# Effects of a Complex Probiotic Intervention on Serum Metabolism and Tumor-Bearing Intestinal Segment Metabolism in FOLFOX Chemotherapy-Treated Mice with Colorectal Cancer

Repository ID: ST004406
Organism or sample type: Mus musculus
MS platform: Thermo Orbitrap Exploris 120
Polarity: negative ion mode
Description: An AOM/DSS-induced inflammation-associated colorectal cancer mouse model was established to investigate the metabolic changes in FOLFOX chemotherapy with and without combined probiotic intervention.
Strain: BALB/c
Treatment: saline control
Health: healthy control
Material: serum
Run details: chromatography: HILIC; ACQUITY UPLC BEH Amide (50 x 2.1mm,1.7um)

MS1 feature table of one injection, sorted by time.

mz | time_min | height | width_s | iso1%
401.181 | 2.54 | 9.7e4 | 4 | -
122.975 | 2.54 | 9.7e4 | 4 | -
97.004 | 2.54 | 8.9e4 | 4 | -
395.099 | 2.54 | 8.1e4 | 3 | -
205.028 | 2.54 | 7.2e4 | 4 | -
299.185 | 2.54 | 7.2e4 | 3 | -
158.938 | 2.54 | 7.2e4 | 4 | -
389.020 | 2.54 | 7.1e4 | 4 | -
390.212 | 2.54 | 6.7e4 | 4 | -
229.065 | 2.54 | 6.6e4 | 5 | -
170.833 | 2.54 | 6.6e4 | 13 | -
90.009 | 2.54 | 5.5e4 | 10 | -
300.951 | 2.54 | 4.9e4 | 3 | -
275.057 | 2.54 | 4.8e4 | 3 | -
206.045 | 2.54 | 4.4e4 | 5 | -
254.114 | 2.54 | 4.3e4 | 5 | -
113.035 | 2.54 | 4.3e4 | 12 | -
251.095 | 2.54 | 4.3e4 | 2 | -
102.031 | 2.54 | 4.2e4 | 10 | -
182.003 | 2.54 | 4.0e4 | 4 | -
236.952 | 2.54 | 3.8e4 | 3 | -
260.088 | 2.54 | 3.6e4 | 6 | -
195.905 | 2.54 | 3.5e4 | 4 | -
112.004 | 2.54 | 3.2e4 | 5 | -
267.090 | 2.54 | 3.2e4 | 6 | -
119.976 | 2.54 | 3.2e4 | 5 | -
131.071 | 2.54 | 2.9e4 | 5 | -
134.047 | 2.54 | 2.8e4 | 20 | -
251.201 | 2.54 | 2.6e4 | 6 | -
135.970 | 2.54 | 2.6e4 | 7 | -
120.020 | 2.54 | 2.4e4 | 9 | -
240.046 | 2.54 | 2.0e4 | 14 | -
358.168 | 2.55 | 1.1e6 | 3 | 20
109.040 | 2.55 | 5.3e5 | 12 | 6
75.008 | 2.55 | 3.4e5 | 8 | -
73.029 | 2.55 | 2.6e5 | 4 | -
102.038 | 2.55 | 2.6e5 | 11 | -
326.088 | 2.55 | 2.2e5 | 3 | -
677.245 | 2.55 | 2.1e5 | 2 | -
283.067 | 2.55 | 1.6e5 | 3 | -
